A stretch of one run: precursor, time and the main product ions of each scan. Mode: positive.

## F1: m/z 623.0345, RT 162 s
<623.0318, 1.00> <558.0173, 0.33> <541.0099, 0.11> <540.0061, 0.96> <478.9900, 0.07> <477.9898, 0.50> <475.9946, 0.37> <457.9851, 0.10> <455.9882, 0.33> <415.9722, 0.28> <413.9769, 0.28> <395.9672, 0.09> <393.9709, 0.47> <391.9746, 0.07> <373.9658, 0.07> <354.9420, 0.05> <353.9566, 0.11> <352.9460, 0.09> <351.9600, 0.21> <333.9512, 0.09> <331.9536, 0.30> <329.9586, 0.07> <311.9478, 0.09> <309.9536, 0.07> <292.9230, 0.06> <291.9388, 0.13> <290.9272, 0.13> <289.9436, 0.17> <287.9481, 0.10> <274.9326, 0.08> <269.9391, 0.15> <267.9417, 0.07> <247.9335, 0.05> <245.9364, 0.05> <186.9637, 0.07> <125.9919, 0.11>

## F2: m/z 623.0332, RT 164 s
<623.0325, 1.00> <558.0179, 0.28> <541.0110, 0.13> <540.0069, 0.81> <478.9858, 0.06> <477.9899, 0.44> <475.9948, 0.33> <457.9857, 0.10> <455.9881, 0.35> <416.9643, 0.06> <415.9725, 0.20> <413.9772, 0.31> <395.9685, 0.09> <393.9713, 0.47> <373.9656, 0.09> <371.9695, 0.06> <353.9558, 0.09> <352.9449, 0.06> <351.9612, 0.20> <349.9658, 0.05> <333.9506, 0.09> <331.9543, 0.30> <329.9601, 0.10> <311.9476, 0.08> <309.9521, 0.07> <291.9405, 0.09> <290.9273, 0.10> <289.9443, 0.19> <287.9467, 0.09> <274.9342, 0.09> <269.9378, 0.11> <267.9417, 0.07> <248.9809, 0.06> <245.9371, 0.06> <186.9641, 0.06> <125.9914, 0.10>

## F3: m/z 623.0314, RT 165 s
<623.0323, 0.96> <558.0171, 0.37> <541.0105, 0.10> <540.0063, 1.00> <478.9896, 0.06> <477.9901, 0.52> <475.9927, 0.36> <457.9858, 0.10> <455.9883, 0.33> <416.9589, 0.06> <415.9722, 0.23> <413.9774, 0.29> <411.9838, 0.06> <395.9668, 0.08> <393.9711, 0.51> <391.9764, 0.07> <373.9643, 0.08> <353.9556, 0.10> <351.9600, 0.18> <333.9489, 0.09> <331.9550, 0.30> <329.9580, 0.11> <311.9474, 0.09> <309.9520, 0.09> <292.9227, 0.06> <291.9389, 0.11> <290.9288, 0.11> <289.9440, 0.21> <287.9484, 0.09> <274.9341, 0.08> <269.9376, 0.18> <267.9414, 0.09> <248.9797, 0.06> <247.9317, 0.06> <186.9641, 0.06> <125.9917, 0.11>

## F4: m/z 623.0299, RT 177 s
<623.0310, 1.00> <558.0164, 0.28> <541.0104, 0.11> <540.0062, 0.74> <477.9896, 0.40> <475.9937, 0.27> <457.9842, 0.07> <455.9883, 0.29> <415.9723, 0.20> <414.9726, 0.05> <413.9763, 0.21> <411.9825, 0.05> <395.9668, 0.08> <393.9702, 0.40> <391.9770, 0.05> <373.9651, 0.08> <353.9547, 0.08> <352.9466, 0.06> <351.9594, 0.21> <333.9500, 0.07> <331.9532, 0.25> <329.9575, 0.07> <311.9460, 0.08> <309.9542, 0.05> <291.9400, 0.09> <290.9269, 0.08> <289.9429, 0.17> <287.9475, 0.08> <274.9319, 0.06> <269.9380, 0.11> <267.9412, 0.06> <245.9360, 0.05> <229.9226, 0.05> <186.9635, 0.06> <168.0016, 0.05> <125.9911, 0.11>

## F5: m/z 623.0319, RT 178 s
<623.0324, 1.00> <558.0181, 0.31> <541.0087, 0.10> <540.0058, 0.87> <478.9914, 0.08> <477.9893, 0.51> <475.9934, 0.36> <457.9839, 0.09> <455.9875, 0.27> <415.9727, 0.22> <413.9769, 0.26> <411.9812, 0.06> <395.9670, 0.09> <393.9706, 0.42> <391.9753, 0.07> <373.9655, 0.09> <371.9693, 0.05> <353.9555, 0.08> <352.9440, 0.06> <351.9599, 0.17> <349.9644, 0.05> <333.9493, 0.11> <331.9548, 0.31> <329.9603, 0.09> <311.9478, 0.08> <309.9512, 0.06> <291.9403, 0.12> <290.9272, 0.11> <289.9444, 0.17> <287.9482, 0.09> <274.9327, 0.08> <269.9376, 0.14> <267.9417, 0.06> <248.9809, 0.05> <186.9632, 0.05> <125.9917, 0.13>

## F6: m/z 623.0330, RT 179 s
<623.0320, 1.00> <558.0148, 0.25> <541.0108, 0.10> <540.0062, 0.77> <478.9878, 0.06> <477.9896, 0.42> <475.9937, 0.33> <457.9810, 0.09> <455.9869, 0.25> <415.9725, 0.17> <413.9772, 0.21> <411.9815, 0.05> <395.9673, 0.06> <393.9714, 0.41> <391.9756, 0.05> <373.9655, 0.10> <353.9576, 0.07> <352.9471, 0.05> <351.9593, 0.20> <349.9644, 0.06> <333.9483, 0.06> <331.9542, 0.25> <329.9583, 0.07> <311.9477, 0.09> <309.9510, 0.07> <292.9243, 0.04> <291.9390, 0.08> <290.9291, 0.09> <289.9442, 0.12> <287.9477, 0.08> <274.9348, 0.06> <269.9370, 0.12> <267.9414, 0.05> <248.9815, 0.05> <245.9373, 0.04> <125.9922, 0.09>

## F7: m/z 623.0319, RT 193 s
<623.0319, 1.00> <558.0153, 0.25> <541.0084, 0.10> <540.0071, 0.75> <477.9894, 0.40> <475.9935, 0.31> <457.9855, 0.08> <455.9885, 0.30> <415.9734, 0.21> <414.9669, 0.05> <413.9774, 0.28> <411.9827, 0.05> <395.9646, 0.07> <393.9714, 0.43> <391.9772, 0.06> <373.9637, 0.09> <353.9554, 0.09> <352.9431, 0.08> <351.9599, 0.19> <333.9488, 0.10> <331.9536, 0.26> <329.9596, 0.08> <311.9485, 0.09> <309.9518, 0.07> <292.9248, 0.05> <291.9390, 0.09> <290.9270, 0.10> <289.9440, 0.18> <287.9477, 0.09> <274.9329, 0.08> <269.9377, 0.15> <267.9417, 0.06> <247.9347, 0.06> <245.9365, 0.06> <186.9638, 0.06> <125.9913, 0.10>

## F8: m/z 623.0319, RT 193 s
<623.0320, 0.99> <558.0171, 0.36> <541.0089, 0.10> <540.0064, 1.00> <478.9897, 0.07> <477.9891, 0.58> <475.9934, 0.44> <457.9838, 0.12> <455.9880, 0.36> <415.9732, 0.29> <413.9775, 0.32> <411.9823, 0.07> <395.9663, 0.11> <393.9711, 0.56> <391.9751, 0.08> <373.9666, 0.09> <353.9568, 0.13> <352.9460, 0.08> <351.9605, 0.25> <349.9635, 0.08> <333.9509, 0.12> <331.9547, 0.34> <329.9586, 0.12> <311.9482, 0.11> <309.9524, 0.07> <292.9238, 0.08> <291.9402, 0.11> <290.9285, 0.14> <289.9440, 0.27> <287.9481, 0.11> <274.9320, 0.10> <269.9378, 0.16> <267.9421, 0.10> <248.9803, 0.08> <186.9633, 0.07> <125.9920, 0.14>

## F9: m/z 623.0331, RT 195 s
<623.0325, 0.93> <558.0172, 0.37> <541.0110, 0.13> <540.0065, 1.00> <478.9896, 0.07> <477.9890, 0.50> <475.9940, 0.41> <457.9841, 0.11> <455.9880, 0.37> <415.9737, 0.28> <413.9767, 0.34> <411.9820, 0.06> <395.9677, 0.09> <393.9711, 0.54> <391.9765, 0.06> <373.9640, 0.10> <353.9561, 0.11> <352.9441, 0.07> <351.9607, 0.25> <349.9652, 0.07> <333.9500, 0.13> <331.9544, 0.32> <329.9589, 0.10> <311.9469, 0.09> <309.9528, 0.09> <292.9233, 0.07> <291.9399, 0.12> <290.9284, 0.13> <289.9437, 0.20> <287.9480, 0.10> <274.9323, 0.09> <269.9373, 0.16> <267.9417, 0.08> <248.9832, 0.06> <247.9327, 0.07> <125.9917, 0.12>

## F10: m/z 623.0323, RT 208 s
<623.0311, 1.00> <558.0162, 0.28> <541.0104, 0.09> <540.0067, 0.79> <478.9909, 0.07> <477.9890, 0.39> <475.9939, 0.33> <457.9840, 0.09> <455.9881, 0.31> <415.9728, 0.21> <413.9769, 0.27> <395.9671, 0.07> <393.9706, 0.44> <391.9760, 0.06> <373.9655, 0.08> <353.9567, 0.09> <352.9460, 0.06> <351.9599, 0.20> <349.9648, 0.05> <333.9482, 0.06> <331.9538, 0.25> <329.9588, 0.07> <311.9473, 0.05> <309.9519, 0.08> <291.9395, 0.11> <290.9286, 0.09> <289.9437, 0.17> <287.9483, 0.08> <274.9331, 0.06> <269.9376, 0.10> <267.9428, 0.08> <248.9803, 0.05> <247.9323, 0.05> <245.9381, 0.05> <186.9642, 0.06> <125.9917, 0.13>

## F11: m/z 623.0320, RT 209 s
<623.0310, 1.00> <558.0180, 0.27> <541.0087, 0.09> <540.0063, 0.74> <477.9894, 0.39> <475.9941, 0.31> <457.9851, 0.09> <455.9865, 0.23> <415.9725, 0.19> <413.9774, 0.23> <411.9813, 0.05> <395.9665, 0.06> <393.9708, 0.38> <391.9748, 0.07> <373.9635, 0.06> <371.9685, 0.05> <353.9566, 0.08> <352.9450, 0.07> <351.9609, 0.18> <349.9645, 0.05> <333.9498, 0.11> <331.9548, 0.26> <329.9576, 0.07> <311.9470, 0.08> <309.9512, 0.07> <291.9391, 0.10> <290.9283, 0.11> <289.9436, 0.16> <287.9474, 0.06> <274.9335, 0.05> <269.9368, 0.10> <248.9812, 0.06> <245.9374, 0.06> <186.9637, 0.07> <168.0017, 0.05> <125.9920, 0.10>

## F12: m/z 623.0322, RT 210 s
<623.0315, 1.00> <558.0175, 0.23> <541.0095, 0.08> <540.0061, 0.72> <477.9899, 0.44> <475.9939, 0.29> <457.9826, 0.08> <455.9874, 0.30> <415.9718, 0.21> <414.9624, 0.04> <413.9766, 0.25> <411.9821, 0.05> <395.9675, 0.07> <393.9706, 0.41> <391.9741, 0.06> <373.9634, 0.08> <371.9685, 0.05> <353.9554, 0.09> <352.9456, 0.07> <351.9602, 0.14> <349.9653, 0.07> <333.9474, 0.07> <332.9409, 0.05> <331.9546, 0.25> <329.9578, 0.07> <311.9480, 0.08> <309.9515, 0.07> <292.9241, 0.05> <291.9388, 0.12> <290.9284, 0.11> <289.9437, 0.17> <287.9477, 0.08> <274.9331, 0.05> <269.9374, 0.11> <186.9646, 0.06> <125.9915, 0.12>

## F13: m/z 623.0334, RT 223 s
<623.0323, 1.00> <558.0170, 0.31> <541.0093, 0.13> <540.0060, 0.88> <477.9900, 0.50> <475.9942, 0.36> <457.9839, 0.12> <455.9877, 0.33> <415.9725, 0.22> <413.9767, 0.25> <395.9666, 0.08> <393.9710, 0.43> <391.9760, 0.06> <373.9642, 0.08> <371.9670, 0.06> <353.9553, 0.12> <352.9468, 0.09> <351.9597, 0.20> <349.9644, 0.06> <333.9490, 0.09> <332.9414, 0.06> <331.9541, 0.26> <329.9586, 0.08> <311.9471, 0.08> <309.9538, 0.08> <291.9398, 0.09> <290.9270, 0.12> <289.9429, 0.18> <287.9482, 0.08> <274.9332, 0.10> <269.9380, 0.16> <267.9415, 0.08> <248.9796, 0.07> <247.9326, 0.06> <186.9638, 0.07> <125.9919, 0.11>

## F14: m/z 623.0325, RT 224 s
<623.0314, 1.00> <558.0169, 0.27> <541.0088, 0.09> <540.0059, 0.71> <478.9916, 0.06> <477.9892, 0.40> <475.9927, 0.32> <457.9841, 0.10> <455.9876, 0.29> <415.9728, 0.23> <413.9770, 0.26> <411.9803, 0.04> <395.9651, 0.08> <393.9711, 0.41> <391.9745, 0.07> <373.9648, 0.08> <371.9703, 0.05> <353.9568, 0.11> <352.9438, 0.05> <351.9597, 0.18> <349.9641, 0.06> <333.9502, 0.07> <331.9529, 0.25> <329.9594, 0.07> <311.9472, 0.07> <309.9532, 0.06> <292.9229, 0.04> <291.9388, 0.09> <290.9270, 0.10> <289.9426, 0.14> <287.9485, 0.08> <274.9318, 0.07> <269.9374, 0.13> <267.9409, 0.05> <186.9631, 0.07> <125.9921, 0.09>

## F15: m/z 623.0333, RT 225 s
<623.0306, 1.00> <558.0154, 0.28> <541.0079, 0.08> <540.0057, 0.74> <478.9877, 0.05> <477.9883, 0.43> <475.9940, 0.34> <457.9828, 0.09> <455.9871, 0.29> <415.9724, 0.22> <414.9632, 0.05> <413.9775, 0.26> <395.9672, 0.06> <393.9709, 0.39> <391.9776, 0.07> <373.9645, 0.08> <371.9683, 0.06> <353.9533, 0.11> <352.9435, 0.09> <351.9603, 0.22> <349.9622, 0.05> <333.9501, 0.08> <331.9536, 0.27> <329.9583, 0.09> <311.9497, 0.08> <309.9535, 0.06> <291.9384, 0.11> <290.9279, 0.11> <289.9439, 0.19> <287.9464, 0.09> <274.9326, 0.06> <269.9377, 0.12> <267.9435, 0.06> <248.9803, 0.07> <245.9370, 0.06> <125.9915, 0.11>

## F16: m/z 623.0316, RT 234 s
<623.0317, 1.00> <558.0167, 0.33> <541.0125, 0.12> <540.0066, 0.84> <478.9897, 0.07> <477.9895, 0.50> <475.9940, 0.37> <457.9840, 0.10> <455.9888, 0.32> <415.9731, 0.23> <413.9775, 0.28> <411.9832, 0.06> <395.9662, 0.11> <393.9716, 0.45> <391.9745, 0.05> <373.9650, 0.09> <353.9586, 0.10> <352.9455, 0.08> <351.9616, 0.19> <349.9648, 0.05> <333.9489, 0.10> <332.9425, 0.05> <331.9539, 0.29> <329.9586, 0.07> <311.9499, 0.09> <309.9531, 0.08> <291.9397, 0.12> <290.9287, 0.10> <289.9444, 0.18> <287.9485, 0.11> <274.9323, 0.07> <269.9375, 0.13> <267.9417, 0.08> <245.9365, 0.06> <186.9641, 0.07> <125.9919, 0.12>

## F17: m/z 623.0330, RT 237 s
<623.0318, 1.00> <558.0161, 0.32> <541.0094, 0.10> <540.0068, 0.81> <477.9890, 0.44> <475.9940, 0.39> <457.9837, 0.09> <455.9874, 0.32> <415.9741, 0.24> <413.9768, 0.26> <411.9824, 0.06> <395.9678, 0.07> <393.9704, 0.42> <391.9736, 0.06> <373.9643, 0.08> <371.9699, 0.05> <353.9547, 0.09> <352.9448, 0.06> <351.9608, 0.22> <349.9643, 0.06> <333.9503, 0.07> <331.9541, 0.30> <329.9605, 0.09> <311.9465, 0.08> <309.9511, 0.07> <292.9249, 0.06> <291.9402, 0.11> <290.9285, 0.10> <289.9441, 0.16> <287.9482, 0.09> <274.9332, 0.09> <269.9375, 0.14> <267.9417, 0.08> <247.9324, 0.05> <186.9641, 0.07> <125.9912, 0.13>

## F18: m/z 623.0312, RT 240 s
<623.0307, 1.00> <559.0210, 0.05> <558.0161, 0.26> <541.0084, 0.09> <540.0056, 0.73> <478.9898, 0.05> <477.9898, 0.43> <475.9943, 0.31> <457.9835, 0.10> <455.9872, 0.24> <415.9725, 0.20> <414.9701, 0.05> <413.9761, 0.24> <411.9806, 0.05> <393.9704, 0.42> <391.9752, 0.05> <373.9645, 0.09> <371.9673, 0.05> <353.9565, 0.08> <352.9460, 0.06> <351.9598, 0.15> <333.9499, 0.06> <331.9540, 0.24> <329.9578, 0.09> <311.9464, 0.07> <309.9503, 0.06> <292.9238, 0.05> <291.9413, 0.08> <290.9268, 0.11> <289.9438, 0.13> <287.9461, 0.08> <274.9325, 0.08> <269.9382, 0.09> <247.9330, 0.05> <186.9625, 0.05> <125.9914, 0.09>

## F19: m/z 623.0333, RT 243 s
<623.0324, 1.00> <558.0165, 0.32> <541.0099, 0.09> <540.0066, 0.77> <478.9854, 0.08> <477.9902, 0.41> <475.9943, 0.34> <457.9864, 0.08> <455.9881, 0.32> <415.9720, 0.20> <413.9773, 0.25> <411.9809, 0.06> <395.9680, 0.07> <393.9705, 0.44> <391.9751, 0.07> <373.9660, 0.09> <353.9564, 0.10> <352.9457, 0.06> <351.9611, 0.22> <349.9660, 0.06> <333.9505, 0.10> <332.9402, 0.05> <331.9546, 0.29> <329.9578, 0.08> <311.9496, 0.09> <309.9521, 0.07> <291.9398, 0.09> <290.9281, 0.10> <289.9436, 0.19> <287.9478, 0.10> <274.9323, 0.09> <269.9374, 0.13> <267.9420, 0.06> <248.9799, 0.05> <245.9393, 0.06> <125.9920, 0.11>

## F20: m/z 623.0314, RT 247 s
<623.0308, 1.00> <558.0176, 0.32> <541.0079, 0.11> <540.0063, 0.81> <478.9903, 0.07> <477.9899, 0.45> <475.9943, 0.35> <457.9825, 0.09> <455.9869, 0.31> <415.9737, 0.18> <413.9763, 0.22> <395.9663, 0.07> <393.9710, 0.42> <391.9776, 0.07> <373.9640, 0.09> <371.9673, 0.05> <354.9435, 0.05> <353.9563, 0.10> <352.9442, 0.06> <351.9604, 0.16> <349.9668, 0.06> <333.9488, 0.05> <331.9541, 0.24> <329.9585, 0.06> <311.9474, 0.09> <309.9527, 0.06> <291.9381, 0.09> <290.9271, 0.10> <289.9434, 0.17> <287.9474, 0.08> <274.9319, 0.07> <269.9378, 0.12> <267.9411, 0.07> <245.9372, 0.06> <186.9629, 0.05> <125.9911, 0.11>

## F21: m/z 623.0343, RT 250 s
<623.0314, 1.00> <558.0170, 0.35> <541.0082, 0.12> <540.0065, 0.92> <478.9909, 0.07> <477.9899, 0.57> <475.9949, 0.42> <457.9833, 0.11> <455.9876, 0.33> <416.9591, 0.07> <415.9741, 0.28> <413.9770, 0.36> <395.9668, 0.11> <393.9707, 0.56> <391.9753, 0.07> <373.9647, 0.10> <353.9571, 0.11> <352.9464, 0.08> <351.9604, 0.25> <349.9645, 0.08> <333.9498, 0.11> <331.9546, 0.34> <329.9587, 0.10> <311.9483, 0.08> <309.9527, 0.10> <291.9393, 0.11> <290.9271, 0.13> <289.9451, 0.20> <287.9490, 0.12> <274.9329, 0.09> <269.9377, 0.12> <267.9409, 0.09> <248.9186, 0.06> <247.9338, 0.08> <186.9641, 0.08> <125.9916, 0.15>

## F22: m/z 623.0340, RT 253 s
<623.0312, 1.00> <558.0164, 0.26> <541.0065, 0.08> <540.0066, 0.66> <477.9883, 0.41> <475.9939, 0.29> <457.9832, 0.07> <455.9861, 0.24> <415.9732, 0.20> <413.9778, 0.26> <395.9663, 0.07> <394.9727, 0.04> <393.9709, 0.42> <391.9745, 0.05> <373.9630, 0.08> <353.9554, 0.08> <352.9437, 0.06> <351.9607, 0.18> <349.9637, 0.06> <333.9477, 0.07> <331.9532, 0.24> <329.9596, 0.10> <311.9479, 0.05> <309.9527, 0.06> <292.9240, 0.06> <291.9401, 0.08> <290.9287, 0.13> <289.9434, 0.17> <287.9476, 0.07> <274.9324, 0.07> <269.9374, 0.11> <267.9411, 0.06> <247.9311, 0.05> <245.9374, 0.05> <168.0017, 0.04> <125.9917, 0.09>

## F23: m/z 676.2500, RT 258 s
<676.2473, 1.00> <674.2524, 0.05> <380.1316, 0.14>

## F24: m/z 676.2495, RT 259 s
<676.2480, 1.00> <674.2542, 0.05> <380.1318, 0.13> <277.0250, 0.06>

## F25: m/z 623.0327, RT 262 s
<623.0320, 1.00> <607.3030, 0.05> <558.0163, 0.27> <541.0104, 0.09> <540.0057, 0.73> <477.9891, 0.46> <475.9938, 0.30> <457.9841, 0.10> <455.9869, 0.28> <415.9729, 0.21> <413.9777, 0.22> <411.9811, 0.07> <395.9647, 0.09> <393.9710, 0.46> <391.9758, 0.07> <373.9631, 0.06> <371.9690, 0.06> <353.9551, 0.10> <351.9619, 0.19> <349.9658, 0.05> <333.9482, 0.11> <331.9542, 0.22> <329.9568, 0.09> <311.9464, 0.07> <309.9538, 0.06> <291.9396, 0.06> <290.9281, 0.11> <289.9432, 0.17> <287.9485, 0.10> <274.9343, 0.05> <269.9380, 0.12> <267.9409, 0.06> <248.9792, 0.06> <247.9331, 0.05> <186.9638, 0.06> <125.9913, 0.14>

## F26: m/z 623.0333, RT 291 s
<623.0315, 1.00> <558.0157, 0.28> <541.0110, 0.07> <540.0058, 0.74> <478.9889, 0.06> <477.9898, 0.40> <475.9934, 0.39> <457.9849, 0.07> <455.9855, 0.28> <415.9735, 0.22> <413.9767, 0.28> <411.9824, 0.06> <395.9663, 0.08> <393.9714, 0.47> <391.9749, 0.06> <373.9646, 0.08> <353.9566, 0.10> <352.9448, 0.07> <351.9592, 0.22> <349.9664, 0.08> <333.9504, 0.10> <331.9542, 0.27> <329.9579, 0.09> <311.9496, 0.10> <309.9523, 0.06> <292.9230, 0.06> <291.9384, 0.09> <290.9261, 0.11> <289.9437, 0.16> <287.9456, 0.10> <274.9329, 0.06> <269.9380, 0.10> <248.9803, 0.07> <245.9371, 0.06> <186.9626, 0.06> <125.9914, 0.08>

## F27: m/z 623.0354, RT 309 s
<623.0326, 1.00> <558.0181, 0.16> <541.0101, 0.05> <540.0061, 0.50> <477.9897, 0.18> <475.9945, 0.10> <455.9866, 0.08> <415.9748, 0.06> <413.9790, 0.06> <393.9714, 0.09> <353.9545, 0.03> <351.9612, 0.04> <331.9568, 0.04>

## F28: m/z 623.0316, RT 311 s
<623.0317, 1.00> <558.0180, 0.12> <541.0077, 0.04> <540.0064, 0.54> <477.9877, 0.18> <475.9936, 0.09> <455.9885, 0.09> <415.9723, 0.07> <413.9778, 0.04> <393.9707, 0.07> <331.9546, 0.05>

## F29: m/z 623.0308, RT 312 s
<623.0314, 1.00> <558.0181, 0.12> <541.0082, 0.06> <540.0054, 0.53> <477.9893, 0.22> <475.9917, 0.08> <455.9874, 0.08> <415.9722, 0.08> <413.9802, 0.05> <393.9719, 0.08> <331.9531, 0.05>

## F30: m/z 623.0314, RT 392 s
<623.0315, 1.00> <558.0172, 0.28> <541.0123, 0.09> <540.0055, 0.77> <477.9887, 0.44> <475.9939, 0.27> <457.9821, 0.12> <455.9877, 0.26> <415.9726, 0.23> <413.9760, 0.27> <411.9838, 0.05> <393.9698, 0.46> <391.9768, 0.07> <373.9635, 0.08> <353.9569, 0.09> <352.9443, 0.06> <351.9594, 0.16> <349.9662, 0.06> <333.9483, 0.08> <331.9541, 0.27> <329.9582, 0.11> <311.9474, 0.06> <309.9533, 0.07> <292.9250, 0.07> <291.9387, 0.10> <290.9274, 0.09> <289.9440, 0.17> <287.9465, 0.09> <274.9330, 0.10> <269.9374, 0.13> <267.9402, 0.06> <248.9797, 0.08> <245.9379, 0.07> <229.9210, 0.05> <186.9635, 0.07> <125.9914, 0.14>

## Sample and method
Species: Pseudoalteromonas
Mass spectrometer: impact II
Study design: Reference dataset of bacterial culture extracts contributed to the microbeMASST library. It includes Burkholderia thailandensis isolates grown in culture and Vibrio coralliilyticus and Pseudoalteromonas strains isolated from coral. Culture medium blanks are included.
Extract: dried (lyophilized) material
Material: bacterial culture from coral isolate
